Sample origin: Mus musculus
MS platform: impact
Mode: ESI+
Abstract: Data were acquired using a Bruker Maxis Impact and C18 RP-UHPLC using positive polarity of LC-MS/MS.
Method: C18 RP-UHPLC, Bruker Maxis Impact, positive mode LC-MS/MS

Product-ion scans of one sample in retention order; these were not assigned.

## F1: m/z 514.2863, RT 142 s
mz,intensity
70.0657,9
86.0961,9
127.0845,7
136.0729,24
147.1122,7
155.0783,8
157.0944,15
159.0697,7
183.1450,16
185.0904,26
187.1053,20
189.0873,9
197.1259,8
199.1068,8
211.1414,15
215.1367,15
217.1154,100
218.1214,13
221.0926,7
226.1152,9
226.1545,8
229.1509,8
286.1388,16
298.1736,7
304.1476,21
305.1462,7
401.1997,17
514.2877,21

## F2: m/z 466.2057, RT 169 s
mz,intensity
70.0656,4
84.0802,3
91.0526,5
102.0534,7
110.0686,5
119.0471,8
120.0786,31
129.0999,8
130.0841,7
136.0732,100
137.0771,9
147.0409,4
147.1095,7
157.0587,3
169.1296,3
171.0736,5
189.0863,4
199.0696,4
202.0820,5
217.0777,4
231.1095,6
249.1214,13
258.1430,5
259.1057,3
263.1386,4
265.1172,11
277.1154,8
363.1845,12

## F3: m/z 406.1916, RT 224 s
mz,intensity
101.0688,7
110.0689,67
111.0699,6
119.0471,6
120.0789,49
121.0809,7
135.0675,7
136.0730,100
138.0618,9
156.0743,11
162.1004,13
166.0590,20
174.0890,17
192.0990,29
193.0948,7
207.1225,23
235.1163,52
236.1195,8
237.1210,65
238.1229,12
257.1408,10
283.1412,6
285.1328,13
303.1426,65
304.1455,10
364.1779,6
382.1840,10
400.1967,17

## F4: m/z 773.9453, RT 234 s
mz,intensity
126.0198,23
161.1301,3
208.0611,4
319.2411,5
337.2509,22
338.2540,6
355.2614,14
356.2655,4
373.2723,3
450.2662,3
462.2666,62
463.2697,18
464.2677,5
480.2772,100
481.2802,32
482.2778,9
498.2882,12
499.2905,3
516.2986,3

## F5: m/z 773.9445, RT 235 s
mz,intensity
126.0197,17
319.2404,4
337.2514,19
338.2542,5
355.2616,13
356.2652,3
462.2664,47
463.2698,14
464.2676,4
480.2773,100
481.2802,31
482.2785,9
498.2875,7

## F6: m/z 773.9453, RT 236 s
mz,intensity
126.0198,23
319.2407,4
337.2510,18
338.2552,5
355.2617,13
356.2656,4
462.2664,47
463.2696,14
464.2669,4
480.2771,100
481.2801,30
482.2786,9
498.2877,8

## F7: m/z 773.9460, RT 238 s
mz,intensity
126.0198,25
319.2393,4
337.2506,18
338.2544,5
355.2616,14
356.2650,3
462.2662,48
463.2692,14
464.2676,4
480.2770,100
481.2802,29
482.2784,9
498.2875,9

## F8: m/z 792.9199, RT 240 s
mz,intensity
126.0198,57
159.1151,5
161.1288,8
173.0899,20
319.2382,6
337.2501,28
338.2547,12
355.2631,25
356.2682,5
462.2679,60
463.2720,15
464.2661,7
480.2761,100
481.2788,30
482.2800,10
498.2914,8
500.2119,48
501.2147,18
502.2151,5
518.2231,41
519.2266,14
536.2361,40
537.2382,14
538.2353,6
538.2806,7
554.2457,5
643.2493,5
661.2478,5

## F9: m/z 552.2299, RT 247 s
mz,intensity
86.0941,2
110.0695,1
120.0781,2
126.0194,1
148.0005,2
159.0900,3
183.1442,3
185.1628,3
211.1422,5
213.1597,4
227.1752,3
229.1513,11
230.1555,2
277.1201,2
301.1513,1
516.1812,2
517.2114,1
518.2192,3
519.2346,1
534.2133,9
535.2213,2
536.2419,9
537.2352,4
545.7527,1
552.2291,100

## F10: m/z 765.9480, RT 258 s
mz,intensity
126.0193,4
227.1424,3
319.2399,5
337.2508,26
338.2552,5
462.2665,100
463.2695,27
464.2748,12
480.2777,23
481.2799,9
498.2873,10
499.2907,4
516.2943,3

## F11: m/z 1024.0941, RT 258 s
mz,intensity
337.2510,12
462.2662,100
463.2698,23
464.2688,8
480.2776,54
481.2802,14
482.2789,6
498.2880,34
499.2903,8
516.2979,15
517.3002,5

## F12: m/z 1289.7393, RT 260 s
mz,intensity
337.2508,8
462.2665,100
463.2697,25
464.2671,8
480.2767,86
481.2799,22
482.2779,7
498.2877,76
499.2911,22
500.2881,6
516.2982,41
517.3011,12
518.3007,4
1013.5800,4
1031.5923,59
1032.5961,34
1033.5959,18
1034.5958,5

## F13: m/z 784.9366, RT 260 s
mz,intensity
126.0193,3
148.0018,6
319.2388,4
337.2508,24
338.2551,8
395.2569,6
413.2639,11
462.2657,100
463.2689,26
464.2669,10
480.2768,29
481.2807,8
484.2488,8
498.2866,9
500.2132,3
502.2572,13
503.2579,4
520.2678,27
521.2714,7
538.2803,68
539.2827,20
540.2778,7

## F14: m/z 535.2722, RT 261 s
mz,intensity
126.0188,11
147.1150,5
148.0016,51
199.1462,4
208.0607,8
209.1308,5
227.1408,7
227.1763,7
319.2406,11
320.2448,5
337.2507,49
338.2538,10
395.2520,15
413.2631,16
414.2675,4
462.2660,100
463.2695,28
464.2646,9
480.2770,12
484.2490,33
485.2493,7
500.2129,25
501.2167,5
502.2572,17
503.2619,5
518.2256,19
519.2245,6
520.2698,14

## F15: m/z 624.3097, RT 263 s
mz,intensity
477.9875,4
540.0051,11
558.0162,4
622.0284,100

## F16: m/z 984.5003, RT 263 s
mz,intensity
337.2510,15
338.2519,4
462.2663,100
463.2693,28
464.2682,6
480.2776,39
481.2784,12
498.2863,17
499.2925,7
516.2981,6

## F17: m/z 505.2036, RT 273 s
mz,intensity
151.0724,18
152.0755,4
199.0182,5
329.1705,100
330.1736,23
345.1353,5
363.1462,12
364.1512,3
381.1565,4
505.2046,53

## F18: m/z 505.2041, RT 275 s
mz,intensity
151.0743,7
199.0182,5
266.1708,3
328.1678,3
329.1696,100
330.1722,22
331.1767,4
355.2580,12
363.1486,6
505.2036,54

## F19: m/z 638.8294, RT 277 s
mz,intensity
120.0788,14
159.0908,5
165.0894,5
166.0589,9
169.0961,5
229.1529,100
230.1549,17
234.1201,12
251.1474,40
252.1432,4
302.1480,7
373.1827,6
398.2174,34
399.2164,12
460.1896,5
517.2900,7
545.2861,18
563.2389,6
576.2678,4
594.2762,22
595.2382,6
595.2788,13
596.2810,10
597.2913,4
600.3379,5
620.2925,4

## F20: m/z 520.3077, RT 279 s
mz,intensity
133.0577,8
133.1009,4
135.1129,5
148.0014,59
167.0679,5
171.1174,4
187.0699,4
199.1470,5
213.1626,5
225.1653,5
229.1527,5
293.2236,5
295.2034,5
337.2516,22
338.2556,5
343.1854,100
344.1897,27
345.1628,12
345.2010,5
361.1814,5
394.2739,8
395.2526,6
456.3022,8
469.3014,7
474.3541,8
475.3567,5
502.2607,14
520.3036,32

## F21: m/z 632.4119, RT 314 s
mz,intensity
245.1515,4
337.2498,4
355.2616,100
356.2649,29
357.2697,4
373.2720,13
374.2744,4
429.2299,4
447.2411,24
448.2441,7
465.2520,48
466.2555,13
483.2618,7

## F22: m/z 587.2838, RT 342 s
mz,intensity
411.2504,100
412.2510,24
413.2639,5
558.0189,12
587.2831,21

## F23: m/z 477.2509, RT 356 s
mz,intensity
357.2793,5
395.2234,8
413.2349,22
431.2450,54
432.2519,16
449.2576,100
450.2614,29
451.2560,4
467.2696,15
468.2688,7

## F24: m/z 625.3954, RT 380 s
mz,intensity
475.9921,3
477.9883,4
540.0049,12
558.0164,5
622.0285,100
623.0319,25

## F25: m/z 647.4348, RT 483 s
mz,intensity
343.1929,100
344.1985,14
345.2328,4
361.2030,28
362.2088,8
